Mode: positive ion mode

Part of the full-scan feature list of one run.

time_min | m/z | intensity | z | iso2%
6.17 | 496.854 | 1.9e4 | 1 | -
6.17 | 478.325 | 1.8e4 | - | -
6.17 | 336.219 | 1.6e4 | 1 | -
6.17 | 459.246 | 1.5e4 | - | -
6.17 | 301.635 | 1.3e4 | 2 | -
6.17 | 564.310 | 1.0e4 | 1 | -
6.17 | 295.193 | 8.8e3 | 1 | -
6.17 | 586.306 | 6.4e3 | 1 | -
6.17 | 457.201 | 6.2e3 | 1 | -
6.17 | 318.622 | 6.1e3 | - | -
6.17 | 507.322 | 5.2e3 | 2 | -
6.17 | 374.189 | 4.1e3 | 2 | -
6.17 | 460.261 | 4.0e3 | - | -
6.17 | 354.228 | 3.7e3 | - | -
6.17 | 268.656 | 2.0e4 | - | -
6.17 | 280.170 | 9.1e3 | 2 | -
6.17 | 318.117 | 5.7e3 | - | -
6.17 | 356.527 | 3.7e3 | 3 | -
6.20 | 332.332 | 8.0e3 | - | -
6.20 | 165.044 | 4.1e3 | - | -
6.20 | 502.287 | 4.0e3 | 1 | -
6.21 | 126.993 | 4.9e3 | - | -
6.22 | 225.911 | 4.8e3 | - | -
6.22 | 475.213 | 3.8e3 | - | -
6.22 | 369.349 | 7.5e3 | 1 | -
6.22 | 125.083 | 5.5e3 | - | -
6.22 | 481.308 | 5.1e3 | - | -
6.22 | 627.528 | 4.0e3 | - | -
6.22 | 398.324 | 3.8e3 | - | -
6.23 | 341.176 | 4.1e3 | - | -
6.23 | 359.188 | 9.2e3 | 1 | -
6.23 | 301.073 | 4.7e3 | - | -
6.24 | 504.308 | 1.8e4 | 1 | -
6.24 | 184.002 | 1.1e4 | - | -
6.24 | 99.512 | 5.3e3 | - | -
6.24 | 343.223 | 4.9e3 | - | -
6.24 | 642.362 | 4.9e3 | - | -
6.24 | 184.985 | 4.4e3 | - | -
6.24 | 218.148 | 3.7e3 | - | -
6.25 | 796.537 | 1.2e4 | 1 | -
6.25 | 327.230 | 9.2e3 | - | -
6.25 | 337.273 | 5.0e3 | 1 | -
6.25 | 390.333 | 4.5e3 | - | -
6.26 | 292.654 | 2.0e4 | 2 | -
6.26 | 215.089 | 4.5e3 | - | -
6.26 | 336.309 | 2.6e4 | - | -
6.26 | 757.467 | 1.2e4 | - | -
6.26 | 782.565 | 1.1e4 | 1 | -
6.26 | 265.600 | 9.7e3 | - | -
6.26 | 600.349 | 6.5e3 | 1 | -
6.26 | 780.548 | 6.4e3 | 1 | -
6.26 | 329.208 | 6.1e3 | - | -
6.26 | 577.217 | 5.0e3 | - | -
6.26 | 761.584 | 4.8e3 | - | -
6.26 | 725.552 | 4.6e3 | - | -
6.26 | 401.283 | 4.3e3 | - | -
6.27 | 291.251 | 3.0e4 | 1 | -
6.27 | 365.136 | 2.5e4 | 1 | -
6.27 | 538.246 | 2.2e4 | 1 | -
6.27 | 492.740 | 1.3e4 | - | -
6.27 | 555.232 | 1.3e4 | - | -
6.27 | 484.252 | 1.1e4 | 2 | -
6.27 | 151.095 | 9.1e3 | - | -
6.27 | 560.225 | 7.9e3 | - | -
6.27 | 380.337 | 7.1e3 | - | -
6.27 | 353.166 | 5.4e3 | 2 | -
6.27 | 512.210 | 5.2e3 | - | -
6.27 | 375.204 | 5.1e3 | - | -
6.27 | 297.601 | 4.8e3 | - | -
6.27 | 401.289 | 4.7e3 | - | -
6.27 | 561.142 | 4.4e3 | - | -
6.27 | 165.102 | 3.8e3 | - | -
6.27 | 501.227 | 3.7e3 | - | -
6.27 | 335.278 | 2.5e4 | - | -
6.27 | 490.223 | 2.5e4 | 1 | -
6.27 | 472.215 | 1.6e4 | - | -
6.27 | 259.147 | 1.6e4 | - | -
6.27 | 474.263 | 1.2e4 | - | -
6.27 | 436.496 | 1.1e4 | - | -
6.27 | 288.600 | 1.0e4 | - | -
6.27 | 718.878 | 8.3e3 | 2 | -
6.27 | 450.356 | 7.9e3 | 1 | -
6.27 | 476.497 | 7.8e3 | - | -
6.27 | 467.208 | 7.1e3 | - | -
6.27 | 622.198 | 4.8e3 | - | -
6.27 | 884.463 | 4.6e3 | 1 | -
6.27 | 967.499 | 4.5e3 | - | -
6.27 | 248.620 | 4.4e3 | - | -
6.27 | 691.464 | 4.3e3 | - | -
6.27 | 902.472 | 4.2e3 | - | -
6.27 | 271.984 | 3.9e3 | - | -
6.28 | 433.230 | 2.2e4 | 1 | -
6.28 | 366.336 | 1.9e4 | 1 | -
6.28 | 907.572 | 1.7e4 | 1 | -
6.28 | 465.276 | 1.3e4 | 2 | -
6.28 | 393.239 | 8.0e3 | - | -
6.28 | 929.550 | 7.8e3 | 1 | -
6.28 | 604.296 | 4.8e3 | - | -
6.28 | 276.123 | 4.2e3 | - | -
6.28 | 739.904 | 1.5e4 | 2 | -
6.28 | 431.186 | 9.7e3 | - | -
6.28 | 302.133 | 6.0e3 | - | -
6.28 | 731.916 | 5.0e3 | 2 | -
6.29 | 505.276 | 1.3e4 | 2 | -
6.29 | 494.519 | 9.7e3 | - | -
6.29 | 474.750 | 8.3e3 | 1 | -
6.29 | 988.067 | 7.4e3 | - | -
6.29 | 647.435 | 7.2e3 | - | -
6.29 | 342.513 | 5.9e3 | 3 | -
6.29 | 143.951 | 5.6e3 | - | -
6.29 | 487.807 | 5.4e3 | - | -
6.29 | 729.414 | 4.4e3 | - | -
6.29 | 979.575 | 4.1e3 | 2 | -
6.29 | 692.490 | 3.6e3 | - | -
6.29 | 444.368 | 1.9e4 | 1 | -
6.29 | 971.590 | 1.7e4 | 1 | 27
6.29 | 752.939 | 1.5e4 | 2 | -
6.29 | 993.118 | 1.5e4 | 1 | -
6.29 | 472.768 | 1.4e4 | - | -
6.29 | 463.762 | 1.2e4 | 2 | -
6.29 | 792.428 | 9.6e3 | - | -
6.29 | 792.920 | 7.1e3 | 2 | -
6.29 | 136.930 | 6.5e3 | - | -
6.29 | 464.776 | 4.3e3 | - | -
6.29 | 491.725 | 4.1e3 | - | -
6.29 | 619.268 | 3.8e3 | - | -
6.30 | 269.160 | 1.9e4 | - | -
6.30 | 503.278 | 1.7e4 | - | -
6.30 | 482.737 | 1.6e4 | 1 | -
6.30 | 760.929 | 8.6e3 | 2 | -
6.30 | 685.394 | 6.9e3 | - | -
6.30 | 981.629 | 6.1e3 | 2 | -
6.30 | 772.959 | 5.5e3 | 2 | -
6.30 | 744.955 | 4.4e3 | 2 | -
6.30 | 343.195 | 4.4e3 | - | -
6.30 | 832.852 | 4.0e3 | - | -
6.31 | 500.680 | 2.8e4 | - | -
6.31 | 991.989 | 2.7e4 | 1 | -
6.31 | 177.957 | 2.0e4 | - | -
6.31 | 342.335 | 1.1e4 | 1 | -
6.31 | 485.776 | 1.0e4 | - | -
6.31 | 926.517 | 8.1e3 | 1 | -
6.31 | 291.617 | 7.9e3 | - | -
6.31 | 336.220 | 6.9e3 | - | -
6.31 | 275.634 | 6.8e3 | - | -
6.31 | 540.307 | 6.7e3 | - | -
6.31 | 140.543 | 6.7e3 | - | -
6.31 | 730.406 | 6.3e3 | 2 | -
6.31 | 314.028 | 5.4e3 | - | -
6.31 | 685.382 | 5.3e3 | 1 | -
6.31 | 200.973 | 5.2e3 | - | -
6.31 | 648.459 | 5.0e3 | - | -
6.31 | 544.781 | 5.0e3 | - | -
6.31 | 837.842 | 4.5e3 | 3 | -
6.31 | 161.979 | 4.3e3 | - | -
6.31 | 296.623 | 3.9e3 | - | -
6.31 | 258.643 | 2.0e4 | - | -
6.31 | 525.299 | 1.8e4 | 2 | -
6.31 | 517.313 | 1.5e4 | 2 | -
6.31 | 374.188 | 1.5e4 | 2 | -
6.31 | 499.470 | 1.3e4 | - | -
6.31 | 297.146 | 1.2e4 | 2 | -
6.31 | 499.576 | 1.1e4 | - | -
6.31 | 521.637 | 1.0e4 | 3 | -
6.31 | 159.946 | 8.5e3 | - | -
6.31 | 997.674 | 8.4e3 | 1 | -
6.31 | 148.532 | 7.5e3 | - | -
6.31 | 516.047 | 6.9e3 | - | -
6.31 | 796.972 | 6.9e3 | - | -
6.31 | 763.258 | 6.7e3 | 2 | -
6.31 | 296.057 | 6.3e3 | - | -
6.31 | 990.114 | 5.5e3 | - | -
6.31 | 564.769 | 5.4e3 | - | -
6.31 | 290.176 | 5.2e3 | - | -
6.31 | 298.147 | 5.1e3 | - | -
6.31 | 783.969 | 4.4e3 | - | -
6.31 | 516.641 | 4.4e3 | 3 | -
6.31 | 362.517 | 3.8e3 | 3 | -
6.31 | 507.552 | 3.7e3 | - | -
6.31 | 478.554 | 3.6e3 | - | -
6.32 | 502.104 | 2.5e4 | - | -
6.32 | 289.177 | 2.1e4 | - | -
6.32 | 557.796 | 1.6e4 | 2 | -
6.32 | 351.203 | 1.5e4 | 3 | -
6.32 | 534.789 | 1.3e4 | 1 | -
6.32 | 268.318 | 8.9e3 | - | -
6.32 | 543.274 | 8.5e3 | 2 | -
6.32 | 557.288 | 8.2e3 | - | -
6.32 | 641.366 | 7.1e3 | - | -
6.32 | 275.630 | 6.7e3 | - | -
6.32 | 772.458 | 6.7e3 | 1 | 74
6.32 | 298.142 | 5.0e3 | - | -
6.32 | 275.131 | 4.3e3 | - | -
6.32 | 535.784 | 4.2e3 | - | -
6.32 | 523.799 | 4.1e3 | - | -
6.32 | 321.180 | 4.1e3 | - | -
6.32 | 564.314 | 2.4e4 | 1 | 31
6.32 | 797.475 | 1.5e4 | 2 | -
6.32 | 565.784 | 1.3e4 | 1 | -
6.32 | 277.665 | 1.3e4 | 1 | -
6.32 | 805.463 | 1.2e4 | 2 | -
6.32 | 603.408 | 9.0e3 | - | -
6.32 | 788.983 | 8.2e3 | 2 | -
6.32 | 595.260 | 7.0e3 | 1 | -
6.32 | 784.460 | 4.6e3 | 2 | -
6.32 | 317.607 | 4.4e3 | - | -
6.32 | 205.951 | 3.6e3 | - | -
6.33 | 518.735 | 1.8e4 | - | -
6.33 | 775.984 | 1.2e4 | 2 | -
6.33 | 240.099 | 1.2e4 | - | -
6.33 | 602.273 | 8.7e3 | - | -
6.33 | 552.264 | 4.8e3 | - | -
6.33 | 374.685 | 4.8e3 | - | -
6.33 | 301.636 | 1.9e4 | 2 | -
6.33 | 598.276 | 1.4e4 | - | -
6.33 | 317.612 | 4.0e3 | - | -
6.34 | 559.383 | 1.4e4 | - | -
6.34 | 318.616 | 1.1e4 | - | -
6.34 | 318.118 | 1.0e4 | - | -
6.34 | 586.304 | 8.1e3 | 1 | -
6.34 | 435.308 | 6.0e3 | 2 | -
6.34 | 664.239 | 4.5e3 | - | -
6.34 | 519.557 | 4.0e3 | - | -
6.34 | 553.793 | 3.8e3 | - | -
6.34 | 778.983 | 3.7e3 | 2 | -
6.34 | 603.295 | 2.0e4 | 1 | -
6.34 | 665.255 | 5.9e3 | 1 | -
6.34 | 618.247 | 5.4e3 | - | -
6.34 | 619.259 | 4.7e3 | - | -
6.34 | 576.656 | 4.6e3 | - | -
6.34 | 681.233 | 3.7e3 | 1 | -
6.35 | 400.546 | 2.4e4 | - | -
6.35 | 522.589 | 1.3e4 | - | -
6.35 | 272.666 | 8.9e3 | 1 | -
6.35 | 322.629 | 4.9e3 | - | -
6.35 | 236.999 | 4.2e3 | - | -
6.35 | 365.135 | 2.5e4 | 1 | -
6.35 | 604.436 | 8.4e3 | - | -
6.35 | 299.167 | 8.3e3 | - | -
6.35 | 306.126 | 4.9e3 | 2 | -
6.35 | 504.345 | 3.8e3 | - | -
6.36 | 532.618 | 8.3e3 | - | -
6.36 | 555.292 | 7.1e3 | 1 | -
6.36 | 553.310 | 7.1e3 | - | -
6.36 | 495.315 | 6.4e3 | - | -
6.36 | 408.291 | 4.0e3 | - | -
6.36 | 471.330 | 2.7e4 | - | -
6.36 | 611.249 | 5.2e3 | - | -
6.36 | 561.419 | 4.5e3 | - | -
6.36 | 301.215 | 4.3e3 | - | -
6.37 | 516.388 | 2.3e4 | 1 | -
6.37 | 437.201 | 8.9e3 | - | -
6.37 | 509.286 | 7.1e3 | 1 | -
6.37 | 465.259 | 6.4e3 | - | -
6.37 | 488.588 | 5.7e3 | - | -
6.37 | 570.341 | 3.8e3 | - | -
6.37 | 384.306 | 1.3e4 | 1 | -
6.37 | 315.179 | 5.3e3 | - | -
6.38 | 383.278 | 2.6e4 | - | -
6.38 | 405.467 | 4.9e3 | - | -
6.38 | 128.018 | 6.9e3 | - | -
6.38 | 356.277 | 5.3e3 | - | -
6.38 | 337.106 | 4.0e3 | - | -
6.38 | 377.207 | 3.6e3 | - | -
6.39 | 214.917 | 2.8e4 | - | -
6.39 | 317.207 | 1.5e4 | - | -
6.39 | 143.996 | 1.3e4 | - | -
6.39 | 239.962 | 6.1e3 | - | -
6.39 | 272.933 | 5.2e3 | - | -
6.39 | 147.035 | 4.0e3 | - | -
6.39 | 97.991 | 2.8e4 | - | -
6.39 | 142.976 | 2.3e4 | - | -
6.39 | 112.977 | 9.0e3 | - | -
6.39 | 167.013 | 9.0e3 | - | -
6.39 | 184.003 | 8.2e3 | - | -
6.39 | 239.966 | 6.0e3 | - | -
6.39 | 151.034 | 4.4e3 | - | -
6.39 | 198.939 | 4.3e3 | - | -
6.40 | 84.960 | 2.6e4 | - | -
6.40 | 303.230 | 1.2e4 | 1 | -
6.40 | 547.235 | 9.2e3 | - | -
6.40 | 507.297 | 7.9e3 | 1 | -
6.40 | 237.002 | 3.9e3 | - | -
6.40 | 126.992 | 3.8e3 | - | -
6.40 | 229.139 | 3.8e3 | - | -
6.40 | 473.265 | 1.5e4 | 1 | -
6.40 | 337.272 | 1.4e4 | 1 | -
6.40 | 531.270 | 9.2e3 | 1 | -
6.40 | 327.249 | 5.7e3 | - | -
6.40 | 231.907 | 4.2e3 | - | -
6.41 | 81.521 | 2.2e4 | - | -
6.41 | 284.330 | 2.1e4 | 1 | -
6.41 | 470.382 | 5.9e3 | - | -
6.41 | 301.073 | 4.8e3 | - | -
6.42 | 587.160 | 4.3e3 | - | -
6.42 | 305.248 | 4.2e3 | - | -
6.42 | 603.231 | 4.1e3 | - | -
6.43 | 581.252 | 7.9e3 | - | -
6.43 | 780.553 | 5.9e3 | 1 | -
6.43 | 725.552 | 4.9e3 | 1 | -
6.43 | 808.578 | 4.7e3 | 1 | -
6.43 | 287.608 | 4.6e3 | - | -
6.43 | 448.336 | 4.4e3 | - | -
6.43 | 648.211 | 3.6e3 | - | -
6.43 | 278.604 | 1.3e4 | - | -
6.43 | 301.608 | 1.2e4 | 2 | -
6.43 | 518.761 | 1.1e4 | - | -
6.43 | 510.269 | 7.4e3 | - | -
6.43 | 586.242 | 6.6e3 | - | -
6.43 | 564.261 | 5.3e3 | - | -
6.43 | 806.560 | 3.9e3 | - | -
6.43 | 310.104 | 3.9e3 | - | -
6.43 | 475.435 | 3.8e3 | - | -
6.43 | 366.171 | 3.6e3 | - | -
6.44 | 459.245 | 2.8e4 | - | -
6.44 | 457.203 | 2.4e4 | 1 | -
6.44 | 498.229 | 2.2e4 | - | -
6.44 | 536.228 | 1.2e4 | 1 | 46
6.44 | 491.291 | 1.1e4 | - | -
6.44 | 372.346 | 9.5e3 | 1 | -
6.44 | 481.926 | 8.9e3 | - | -
6.44 | 502.518 | 6.0e3 | - | -
6.44 | 252.643 | 5.7e3 | - | -
6.44 | 548.278 | 4.5e3 | - | -
6.44 | 462.518 | 3.9e3 | - | -
6.44 | 308.294 | 2.0e4 | 1 | -
6.44 | 959.604 | 1.1e4 | 1 | 19
6.44 | 426.568 | 1.0e4 | - | -
6.44 | 981.575 | 5.9e3 | - | -
6.44 | 779.428 | 4.7e3 | - | -
6.44 | 341.301 | 4.3e3 | - | -
6.45 | 251.642 | 2.7e4 | 2 | -
6.45 | 531.283 | 7.0e3 | - | -
6.45 | 419.253 | 6.1e3 | - | -
6.45 | 265.250 | 4.1e3 | - | -
6.45 | 234.040 | 3.9e3 | - | -
6.45 | 512.316 | 1.2e4 | 2 | -
6.45 | 539.276 | 1.2e4 | - | -
6.45 | 539.784 | 6.3e3 | - | -
6.45 | 422.302 | 5.8e3 | - | -
6.46 | 470.288 | 1.0e4 | 2 | -
6.46 | 757.922 | 9.1e3 | 2 | -
6.46 | 939.566 | 5.6e3 | 1 | -
6.46 | 406.267 | 5.6e3 | - | -
6.46 | 331.126 | 5.4e3 | - | -
6.46 | 331.620 | 5.3e3 | - | -
6.46 | 912.493 | 3.7e3 | - | -
6.46 | 322.632 | 1.9e4 | 2 | -
6.46 | 184.073 | 1.5e4 | - | -
6.46 | 239.639 | 1.5e4 | - | -
6.46 | 486.266 | 1.3e4 | - | -
6.46 | 273.667 | 1.0e4 | - | -
6.46 | 917.594 | 1.0e4 | 1 | -
6.46 | 533.845 | 8.5e3 | - | -
6.46 | 290.639 | 5.9e3 | 2 | -
6.46 | 624.300 | 5.0e3 | - | -
6.46 | 918.594 | 4.8e3 | - | -
6.46 | 280.959 | 4.6e3 | - | -
6.46 | 612.326 | 3.8e3 | - | -
6.46 | 442.314 | 3.6e3 | - | -
6.47 | 289.654 | 1.9e4 | 2 | -
6.47 | 625.455 | 1.4e4 | - | -
6.47 | 230.638 | 1.1e4 | - | -
6.47 | 528.363 | 1.1e4 | - | -
6.47 | 497.754 | 7.6e3 | - | -
6.47 | 552.317 | 7.6e3 | 2 | -
6.47 | 802.498 | 6.6e3 | 2 | -
6.47 | 395.255 | 6.4e3 | - | -
6.47 | 373.872 | 5.7e3 | 3 | -
6.47 | 715.894 | 4.7e3 | 2 | -
6.47 | 836.508 | 4.4e3 | 2 | -
6.47 | 982.599 | 4.2e3 | - | -
6.47 | 624.293 | 4.1e3 | - | -
6.47 | 749.936 | 3.6e3 | 2 | -
6.47 | 439.798 | 2.8e4 | - | -
6.47 | 420.285 | 2.5e4 | 1 | -
6.47 | 491.310 | 2.4e4 | 2 | -
6.47 | 417.235 | 2.1e4 | 1 | -
6.47 | 434.203 | 2.0e4 | - | -
6.47 | 717.944 | 1.4e4 | 2 | -
6.47 | 914.533 | 1.0e4 | 1 | -
6.47 | 736.914 | 1.0e4 | 2 | -
6.47 | 518.771 | 9.6e3 | - | -
6.47 | 282.652 | 9.3e3 | - | -
6.47 | 875.587 | 9.3e3 | 1 | -
6.47 | 510.285 | 9.2e3 | 2 | -
6.47 | 508.285 | 8.5e3 | 2 | -
6.47 | 451.210 | 8.4e3 | - | -
6.47 | 240.099 | 8.4e3 | - | -
6.47 | 435.224 | 8.1e3 | 1 | -
6.47 | 770.961 | 7.9e3 | 2 | -
6.47 | 477.780 | 7.4e3 | - | -
6.47 | 801.997 | 7.0e3 | 2 | -
6.47 | 271.646 | 6.0e3 | 2 | -
6.47 | 728.933 | 5.5e3 | 2 | -
6.47 | 526.892 | 5.3e3 | - | -
6.47 | 415.188 | 5.1e3 | - | -
6.47 | 870.482 | 4.8e3 | - | -
6.47 | 784.577 | 4.6e3 | - | -
6.47 | 897.559 | 4.3e3 | 1 | -
